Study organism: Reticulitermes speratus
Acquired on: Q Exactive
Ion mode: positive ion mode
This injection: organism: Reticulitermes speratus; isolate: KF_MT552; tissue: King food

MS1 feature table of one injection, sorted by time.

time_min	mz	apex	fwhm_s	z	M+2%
17.08	480.3899	6.6e4	8	-	-
17.08	354.9323	5.1e4	12	-	-
17.08	336.9667	4.5e4	33	-	-
17.08	249.1847	4.3e4	45	-	-
17.08	336.9311	4.2e4	16	-	-
17.12	332.9595	1.1e5	10	-	-
17.12	628.4997	1.0e5	8	-	-
17.12	289.9898	9.9e4	14	-	-
17.12	331.9736	9.4e4	12	-	-
17.12	358.9956	6.7e4	14	-	-
17.12	247.9432	5.9e4	27	-	-
17.12	336.9094	5.1e4	31	-	-
17.12	317.9856	4.7e4	18	-	-
17.12	330.9154	4.3e4	14	-	-
17.12	318.9434	4.1e4	14	-	-
17.16	510.4002	1.4e5	8	-	-
17.16	414.1733	5.4e4	63	-	-
17.19	482.2597	5.1e4	74	-	-
17.22	287.2048	6.7e4	32	-	-
17.22	349.9972	5.5e4	77	-	-
17.22	548.3072	5.2e4	26	-	-
17.26	306.2784	1.2e5	8	-	-
17.26	301.1264	9.8e4	195	-	-
17.29	317.1498	1.4e5	1400	-	-
17.32	489.3364	2.4e5	11	1	-
17.32	584.4731	1.6e5	11	1	-
17.32	473.2961	1.1e5	13	-	-
17.32	526.2199	1.0e5	15	-	-
17.32	507.2466	7.1e4	11	-	-
17.32	506.2623	6.9e4	16	-	-
17.32	287.2377	5.6e4	47	-	-
17.32	500.2440	5.0e4	9	-	-
17.32	272.1489	4.0e4	76	-	-
17.36	393.0656	2.4e5	9	-	-
17.36	220.0393	2.2e5	40	-	-
17.36	436.3634	1.9e5	13	1	-
17.36	262.0502	1.8e5	61	-	-
17.36	377.0184	1.8e5	13	-	-
17.36	350.9468	1.8e5	13	-	-
17.36	373.9628	1.3e5	12	-	-
17.36	466.3739	1.3e5	11	-	-
17.36	294.1488	1.1e5	140	-	-
17.36	392.9941	9.9e4	9	-	-
17.36	504.2383	9.6e4	11	-	-
17.36	364.9864	8.5e4	18	-	-
17.36	499.2588	8.2e4	8	-	-
17.36	259.0705	7.8e4	10	-	-
17.36	359.9936	6.4e4	20	-	-
17.36	357.2359	6.2e4	21	-	-
17.36	446.2751	5.1e4	34	-	-
17.36	416.2645	4.9e4	65	-	-
17.36	226.0120	4.9e4	19	-	-
17.36	346.2222	4.4e4	99	-	-
17.36	534.2915	4.4e4	30	-	-
17.36	320.9442	4.3e4	34	-	-
17.36	255.1590	4.1e4	34	-	-
17.36	476.2493	4.1e4	53	-	-
17.36	430.3529	4.0e4	25	-	-
17.40	505.2458	1.3e5	13	-	-
17.40	271.9165	7.8e4	14	-	-
17.40	444.4049	6.9e4	87	-	-
17.40	533.3407	5.9e4	42	-	-
17.40	652.4118	5.7e4	132	-	-
17.40	376.3185	5.6e4	9	-	-
17.40	446.2911	5.2e4	21	-	-
17.40	239.1641	4.4e4	212	-	-
17.40	447.3474	4.2e4	32	-	-
17.47	285.1540	6.0e4	147	-	-
17.50	315.1798	4.6e4	14	-	-
17.53	540.4471	1.8e5	10	-	-
17.57	223.1485	1.2e5	237	-	-
17.57	304.2767	6.1e4	33	-	-
17.60	468.2805	4.5e4	115	-	-
17.63	554.1760	1.6e5	9	1	36
17.63	469.2847	8.0e4	8	-	-
17.63	265.1953	7.2e4	100	-	-
17.63	488.3172	5.7e4	9	-	-
17.63	306.2784	5.3e4	9	-	-
17.63	528.4262	4.0e4	17	-	-
17.66	428.2590	8.9e4	12	-	-
17.69	409.2271	6.4e4	19	-	-
17.69	445.3109	5.3e4	14	1	-
17.72	480.2298	1.2e5	15	-	-
17.72	364.3575	1.1e5	13	-	-
17.72	472.2129	8.6e4	13	-	-
17.72	638.4204	7.0e4	13	-	-
17.72	574.2112	6.9e4	13	-	-
17.72	476.2316	6.6e4	13	-	-
17.72	506.2967	6.1e4	81	-	-
17.72	459.3167	4.9e4	11	-	-
17.72	566.3176	4.3e4	122	-	-
17.76	677.4586	2.2e5	51	1	-
17.76	475.2942	2.0e5	13	-	-
17.76	433.2093	1.8e5	13	1	49
17.76	378.3213	1.6e5	9	-	-
17.76	729.5368	1.5e5	9	1	-
17.76	474.2357	1.5e5	13	-	-
17.76	348.3107	1.5e5	11	-	-
17.76	452.1836	1.3e5	15	-	-
17.76	456.2630	1.2e5	13	-	-
17.76	471.2277	1.0e5	11	-	-
17.76	483.2237	9.3e4	13	-	-
17.76	707.5012	8.1e4	9	-	-
17.76	736.4553	7.9e4	9	-	-
17.76	423.2283	7.5e4	13	-	-
17.76	532.2711	7.4e4	11	-	-
17.76	649.2338	6.6e4	11	-	-
17.76	576.2230	6.0e4	9	-	-
17.76	394.2073	6.0e4	65	-	-
17.76	287.2374	5.9e4	15	-	-
17.76	498.1889	5.4e4	13	-	-
17.76	404.1916	5.1e4	42	-	-
17.76	485.2794	4.8e4	11	-	-
17.76	353.2674	4.5e4	13	-	-
17.76	402.2124	4.5e4	54	-	-
17.76	555.8545	4.5e4	13	-	-
17.76	476.2486	4.0e4	46	-	-
17.81	472.2352	1.9e5	7	-	-
17.81	511.2884	8.0e4	13	-	-
17.81	504.3118	7.2e4	11	-	-
17.81	432.2594	6.9e4	86	-	-
17.81	474.1918	5.8e4	13	-	-
17.81	316.1755	5.4e4	187	-	-
17.81	460.2541	4.7e4	25	-	-
17.81	390.2487	4.7e4	80	-	-
17.81	468.1572	4.6e4	9	-	-
17.81	271.9165	4.4e4	20	-	-
17.81	288.1805	4.4e4	22	-	-
17.81	474.4157	4.2e4	38	-	-
17.84	270.2792	5.6e4	12	-	-
17.84	494.2964	4.7e4	93	-	-
17.84	269.1749	4.0e4	65	-	-
17.87	383.3521	5.2e4	93	-	-
17.87	446.3841	4.3e4	23	-	-
17.91	287.2048	7.5e4	39	-	-
17.91	496.3847	7.0e4	19	-	-
17.91	231.9709	4.8e4	21	-	-
17.91	328.0112	4.4e4	30	-	-
17.91	321.2060	4.2e4	46	-	-
17.91	334.9591	4.1e4	23	-	-
17.91	526.4311	4.0e4	30	-	-
17.97	441.2539	1.4e5	12	1	-
17.97	317.2684	4.7e4	8	-	-
17.97	332.2794	4.5e4	24	-	-
17.97	380.0163	4.1e4	19	-	-
18.00	299.3061	2.1e5	12	-	-
18.00	265.2526	9.8e4	12	-	-
18.00	366.2316	8.0e4	10	-	-
18.00	393.0656	5.1e4	21	-	-
18.00	382.2044	4.0e4	8	-	-
18.04	362.9909	8.5e4	25	-	-
18.04	457.2846	5.6e4	19	-	-
18.04	345.0181	4.9e4	25	-	-
18.04	230.1237	4.8e4	113	-	-
18.07	524.3714	2.2e5	11	1	-
18.07	285.1541	5.9e4	27	-	-
18.07	251.0369	5.2e4	27	-	-
18.07	400.3785	5.2e4	85	-	-
18.07	348.1656	5.0e4	123	-	-
18.07	244.9980	4.5e4	46	-	-
18.07	269.0629	4.0e4	23	-	-
18.10	446.2750	4.5e4	30	-	-
18.10	372.3102	4.2e4	21	-	-
18.16	834.2396	5.3e4	137	-	-
18.16	676.2981	4.5e4	32	-	-
18.16	318.2633	4.0e4	26	-	-
18.19	391.3418	5.4e4	10	-	-
18.19	476.3583	5.4e4	12	-	-
18.19	373.9629	5.2e4	26	-	-
18.19	490.3180	4.9e4	148	-	-
18.19	458.1621	4.1e4	52	-	-
18.23	445.3104	2.0e5	10	1	-
18.23	428.2588	1.5e5	8	-	-
18.23	409.2274	1.4e5	10	-	-
18.23	450.2541	1.0e5	8	-	-
18.23	393.2051	7.4e4	10	-	-
18.23	287.2382	5.5e4	16	-	-
18.23	335.2220	4.8e4	110	-	-
18.26	350.1784	1.7e5	9	-	-
18.30	635.4115	9.6e4	30	-	-
18.30	486.4155	4.4e4	80	-	-
18.34	426.2278	1.7e5	15	-	-
18.34	814.3975	1.4e5	13	-	-
18.34	304.1861	9.0e4	26	-	-
18.34	422.2385	8.0e4	41	-	-
18.34	785.4457	7.1e4	19	-	-
18.34	474.4157	3.9e4	13	-	-
18.37	707.4938	1.9e5	16	-	-
18.37	760.4896	1.5e5	14	-	-
18.37	430.2141	1.5e5	21	-	-
18.37	354.2696	1.4e5	21	-	-
18.37	555.8541	1.2e5	25	-	-
18.37	906.5720	1.0e5	12	-	-
18.37	489.2261	6.1e4	19	-	-
18.37	396.2230	6.1e4	98	-	-
18.40	634.4082	2.1e5	49	-	-
18.40	1143.6695	1.4e5	13	1	-
18.40	435.2048	1.3e5	17	-	-
18.40	336.2013	1.3e5	284	-	-
18.40	872.6299	1.2e5	14	2	-
18.40	491.2266	1.1e5	19	-	-
18.40	753.4559	1.1e5	17	1	45
18.40	493.2669	9.6e4	18	-	-
18.40	865.6413	8.8e4	10	2	-
18.40	271.2633	8.5e4	10	-	-
18.40	450.2344	8.5e4	27	-	-
18.40	440.4100	7.3e4	65	-	-
18.40	260.1492	6.0e4	56	-	-
18.40	1114.7131	5.7e4	12	-	-
18.40	624.2361	5.4e4	50	-	-
18.40	630.1669	4.6e4	14	-	-
18.40	392.1918	4.4e4	118	-	-
18.40	438.2699	4.2e4	82	-	-
18.40	748.5241	4.1e4	14	-	-
18.44	462.2070	2.1e5	13	-	-
18.44	700.5026	2.0e5	10	-	-
18.44	522.8849	1.8e5	8	-	-
18.44	688.0242	1.7e5	10	-	-
18.44	704.5852	1.5e5	12	1	-
18.44	408.2229	1.3e5	103	-	-
18.44	692.5160	1.3e5	10	-	-
18.44	298.2741	1.3e5	8	-	-
18.44	464.2054	1.1e5	16	-	-
18.44	813.4473	1.1e5	17	-	-
18.44	864.1409	1.0e5	10	2	-
18.44	812.4431	1.0e5	19	-	-
18.44	857.6528	9.0e4	10	2	-
18.44	879.6164	9.0e4	8	-	-
18.44	513.2395	8.9e4	19	-	-
18.44	478.2285	8.0e4	23	-	-
18.44	350.2571	7.7e4	10	-	-
18.44	406.2072	7.6e4	23	-	-
18.44	470.2398	6.1e4	18	-	-
18.44	435.3062	6.0e4	23	-	-
18.44	324.2016	5.6e4	37	-	-
18.44	302.1602	5.1e4	59	-	-
18.44	609.3885	4.3e4	26	-	-
18.44	490.2294	4.1e4	15	-	-
18.44	372.2015	4.0e4	25	-	-
18.48	699.5044	1.5e5	10	2	-
18.48	347.3158	1.2e5	8	-	-
18.48	699.0019	1.1e5	10	-	-
18.48	454.2646	8.4e4	14	-	-
18.48	684.5292	7.7e4	12	-	-
18.48	907.0745	7.4e4	12	2	-
18.48	379.2492	7.1e4	36	-	-
18.48	892.0977	6.7e4	10	-	-
18.48	564.3389	6.0e4	14	-	-
18.48	462.2336	5.0e4	73	-	-
18.48	357.1908	4.7e4	37	-	-
18.48	334.2220	4.7e4	140	-	-
18.48	306.1903	4.5e4	88	-	-
18.51	706.9908	2.4e5	14	1	-
18.51	334.1860	1.7e5	1729	-	-
18.51	872.1300	1.4e5	14	1	-
18.51	434.2386	1.1e5	66	-	-
18.51	438.2334	4.5e4	31	-	-
18.51	338.2175	4.4e4	27	-	-
18.51	270.2795	4.1e4	16	-	-
18.51	488.3947	4.1e4	100	-	-
18.51	374.3073	4.0e4	19	-	-
18.54	750.4499	2.3e5	19	1	-
18.54	337.2924	1.8e5	19	-	-
18.54	486.2649	1.4e5	27	1	-
18.54	735.4854	1.1e5	16	-	-
18.54	576.2230	1.0e5	10	-	-
18.54	467.2334	9.5e4	21	-	-
18.54	564.3590	8.5e4	135	-	-
18.54	388.3421	8.2e4	36	-	-
18.54	304.1991	7.9e4	41	-	-
18.54	532.2714	7.1e4	23	-	-
18.54	276.1807	7.1e4	21	-	-
18.54	315.1799	5.9e4	46	-	-
18.54	564.3020	5.4e4	8	-	-
18.54	474.2705	5.3e4	21	-	-
18.54	330.1908	5.2e4	16	-	-
18.54	388.1965	5.1e4	80	-	-
18.54	508.2756	4.5e4	59	-	-
18.54	390.2486	4.3e4	37	-	-
18.54	486.3793	4.2e4	22	-	-
18.54	548.3071	4.1e4	60	-	-
18.57	797.4776	7.0e4	21	-	-
18.57	287.2355	6.2e4	44	-	-
18.57	446.3479	4.4e4	12	-	-
18.57	388.2329	4.2e4	38	-	-
18.61	475.2944	2.1e5	12	-	-
18.61	456.2634	1.8e5	10	-	-
18.61	459.3170	1.7e5	10	1	-
18.61	401.2476	1.6e5	12	-	-
18.61	471.2268	1.4e5	8	-	-
18.61	511.2885	1.3e5	12	-	-
18.61	736.4551	1.3e5	8	-	-
18.61	480.2301	1.2e5	12	-	-
18.61	433.3106	1.1e5	25	-	-
18.61	483.2243	9.1e4	8	-	-
18.61	332.1702	8.4e4	92	-	-
18.61	362.1807	5.5e4	233	-	-
18.61	446.2751	5.3e4	125	-	-
18.61	514.4468	4.5e4	50	-	-
18.61	346.2222	3.9e4	33	-	-
18.64	304.3023	1.1e5	37	-	-
18.64	512.2406	6.2e4	8	-	-
18.64	482.2271	5.4e4	10	-	-
18.67	762.2196	4.4e4	12	-	-
18.71	320.3161	1.7e5	10	-	-
18.71	289.9898	9.5e4	17	-	-
18.71	332.9596	7.3e4	8	-	-
18.74	303.2898	1.3e5	10	1	-
18.74	688.2003	4.5e4	57	-	-
18.78	302.9721	5.5e4	91	-	-
18.78	470.4206	5.0e4	57	-	-
18.81	287.2380	6.4e4	61	-	-
18.81	414.3579	4.1e4	25	-	-
18.84	256.0869	1.9e5	211	-	-
18.84	418.3528	1.6e5	8	1	-
18.84	573.9005	1.0e5	9	-	-
18.84	383.3157	9.3e4	8	-	-
18.84	296.2949	7.6e4	8	-	-
18.84	224.1857	7.4e4	46	-	-
18.84	393.0656	5.7e4	61	-	-
18.84	359.9936	4.3e4	17	-	-
18.84	304.2817	4.1e4	27	-	-
18.84	478.3015	4.1e4	17	-	-
18.84	423.3084	4.1e4	8	-	-
18.87	237.0913	1.7e5	211	-	-
18.87	242.0348	1.4e5	175	-	-
18.87	255.2317	5.0e4	75	-	-
18.87	536.3071	4.4e4	36	-	-
18.87	350.9467	4.0e4	36	-	-
18.93	588.1486	1.9e5	11	1	-
18.96	574.1211	5.2e4	7	-	-
19.05	476.3583	6.0e4	11	-	-
19.05	345.0181	4.1e4	32	-	-
19.09	329.0404	4.7e4	30	-	-
19.15	476.3168	2.0e5	10	-	-
19.15	438.2541	9.9e4	8	-	-
19.15	471.3264	9.1e4	10	-	-
19.15	381.2046	4.9e4	10	-	-
19.18	304.1897	1.5e5	47	-	-
19.18	291.2679	1.5e5	10	-	-
19.18	325.3214	1.1e5	12	-	-
19.18	433.3109	1.0e5	10	-	-
19.18	337.1668	6.6e4	8	-	-
19.18	379.2821	5.3e4	16	-	-
19.18	510.2910	5.2e4	27	-	-
19.18	397.2269	4.1e4	14	-	-
19.18	397.3314	4.1e4	59	-	-
19.21	330.0082	5.5e4	21	-	-
19.21	446.3476	4.6e4	19	-	-
19.21	458.1618	4.4e4	52	-	-
19.21	255.1591	4.3e4	29	-	-
19.25	441.2525	1.0e5	14	-	-
19.25	487.3212	5.9e4	8	-	-
19.25	432.2232	5.3e4	73	-	-
19.29	360.9907	2.2e5	10	-	-
19.29	404.1588	1.7e5	10	-	-
19.29	297.0826	1.1e5	12	-	-
19.29	410.2116	1.1e5	14	-	-
19.29	374.3265	6.8e4	20	-	-
19.29	331.9734	5.2e4	27	-	-
19.29	223.0636	5.1e4	16	-	-
19.29	506.2599	4.2e4	45	-	-
19.29	536.3067	4.0e4	25	-	-
19.29	264.1441	3.9e4	27	-	-
19.32	304.1846	6.7e4	10	-	-
19.32	533.3410	6.3e4	12	-	-
19.32	238.0499	4.8e4	16	-	-
19.32	508.2755	4.6e4	25	-	-
19.32	269.2472	4.4e4	52	-	-
19.35	304.3069	1.3e5	14	-	-
19.35	834.2395	4.3e4	29	-	-
19.41	304.1943	1.5e5	22	-	-
19.41	304.2972	1.3e5	17	-	-
19.41	262.0691	6.1e4	23	-	-
19.41	287.1718	4.5e4	16	-	-
19.41	476.2493	4.2e4	88	-	-
19.44	293.9616	4.4e4	95	-	-
19.44	363.2530	4.3e4	42	-	-
19.47	254.2116	1.3e5	13	-	-
19.47	336.0079	8.1e4	33	-	-
19.47	272.2218	4.3e4	19	-	-
19.50	247.0864	4.5e4	93	-	-
19.50	307.9764	4.2e4	51	-	-
19.50	239.2004	4.0e4	86	-	-
19.53	511.8294	8.3e4	51	-	-
19.53	540.1627	5.0e4	73	-	-
19.53	436.3634	4.6e4	11	-	-
19.53	359.9469	4.2e4	59	-	-
19.53	580.3329	4.1e4	27	-	-
19.57	349.9973	4.7e4	75	-	-
19.57	346.2222	4.1e4	17	-	-
19.60	330.9660	8.8e4	40	-	-
19.60	482.2598	5.7e4	222	-	-
19.60	345.0181	5.1e4	38	-	-
19.60	392.9938	5.0e4	57	-	-
19.60	414.3579	4.2e4	32	-	-
19.63	572.1254	6.0e4	20	-	-
19.63	358.2227	3.9e4	31	-	-
19.66	446.2384	8.0e4	13	-	-
19.66	460.3632	6.2e4	18	-	-
